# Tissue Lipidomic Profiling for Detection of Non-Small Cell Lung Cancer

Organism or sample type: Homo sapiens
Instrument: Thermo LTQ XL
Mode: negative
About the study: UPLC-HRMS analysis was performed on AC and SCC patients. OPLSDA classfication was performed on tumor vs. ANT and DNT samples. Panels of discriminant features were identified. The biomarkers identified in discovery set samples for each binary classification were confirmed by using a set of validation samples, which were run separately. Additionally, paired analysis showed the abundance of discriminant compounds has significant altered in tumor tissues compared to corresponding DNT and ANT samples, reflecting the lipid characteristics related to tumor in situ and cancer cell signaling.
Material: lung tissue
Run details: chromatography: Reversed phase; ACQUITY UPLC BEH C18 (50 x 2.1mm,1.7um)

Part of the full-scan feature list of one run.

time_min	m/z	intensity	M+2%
7.69	836.543	1.1e7	-
7.69	744.518	3.5e6	-
7.69	735.517	8.7e5	-
7.69	799.548	7.0e5	-
7.69	899.563	5.8e5	-
7.70	812.544	3.4e7	14
7.70	871.569	1.5e6	24
7.70	794.533	6.1e5	-
7.74	775.596	4.9e6	14
7.74	801.563	6.6e5	-
7.76	804.575	4.9e7	14
7.76	112.984	8.9e5	-
7.78	750.537	6.2e6	9
7.78	761.534	3.2e6	14
7.78	880.605	1.1e6	19
7.80	854.590	1.6e7	16
7.80	800.545	6.3e5	-
7.82	698.512	8.0e6	10
7.84	790.537	3.4e6	-
7.84	746.536	1.3e6	-
7.84	728.522	6.5e5	-
7.88	725.531	2.6e6	-
7.90	913.579	2.4e6	17
7.90	801.611	6.7e5	16
7.94	792.549	9.1e5	-
7.96	838.595	6.0e5	-
8.01	736.527	4.7e6	-
8.05	133.998	6.4e5	-
8.07	838.559	1.4e7	16
8.07	124.998	9.6e5	-
8.13	830.591	5.1e7	14
8.15	145.998	7.0e5	-
8.19	652.512	8.3e5	12
8.20	584.525	2.8e6	10
8.20	853.643	7.6e5	-
8.24	792.578	2.0e6	14
8.24	118.003	9.5e5	-
8.24	738.534	5.9e5	-
8.26	863.564	2.0e7	16
8.28	112.984	1.0e6	-
8.30	762.530	7.5e5	-
8.30	772.593	7.1e5	12
8.32	118.003	1.2e6	-
8.38	133.998	6.4e5	-
8.38	126.969	5.8e5	-
8.40	840.610	6.6e5	-
8.44	777.609	6.4e5	-
8.47	690.507	7.4e5	-
8.53	775.548	2.1e7	-
8.53	763.569	1.2e6	-
8.55	596.525	1.1e6	8
8.59	762.565	2.6e6	-
8.61	766.538	4.3e7	13
8.61	716.522	1.1e7	12
8.61	793.554	1.4e6	9
8.67	769.548	1.1e6	-
8.68	792.550	2.9e6	-
8.68	838.596	6.3e5	-
8.74	856.605	4.0e6	-
8.78	792.579	8.0e5	-
8.80	112.984	6.1e5	-
8.80	858.612	6.1e5	-
8.84	788.468	6.7e5	-
8.86	790.550	1.4e7	-
8.88	818.590	1.5e6	16
8.90	774.543	5.2e6	-
8.90	118.003	1.1e6	-
8.91	788.545	1.1e8	-
8.91	791.553	2.8e6	-
8.91	145.998	8.4e5	-
9.01	742.538	2.9e7	12
9.01	764.580	5.0e6	9
9.05	814.559	2.9e6	14
9.05	803.562	8.2e5	-
9.07	790.595	6.7e6	11
9.09	840.611	2.0e6	15
9.11	112.984	6.4e5	-
9.16	145.998	8.3e5	-
9.20	118.003	1.1e6	-
9.26	112.984	6.7e5	-
9.30	145.998	7.2e5	-
9.36	882.622	1.0e6	21
9.40	191.018	7.4e5	-
9.43	112.984	7.3e5	-
9.45	792.552	1.6e6	-
9.49	816.611	1.1e6	-
9.55	118.003	1.0e6	-
9.59	674.512	8.8e5	-
9.61	777.562	5.5e6	-
9.61	768.553	4.9e6	-
9.61	145.998	7.2e5	-
9.65	750.544	5.8e7	13
9.66	145.998	7.5e5	-
9.68	112.984	6.5e5	-
9.70	700.528	2.8e7	10
9.72	775.950	1.3e6	-
9.72	730.537	1.3e6	13
9.78	610.541	1.4e7	9
9.78	772.549	1.8e6	-
9.78	118.003	9.3e5	-
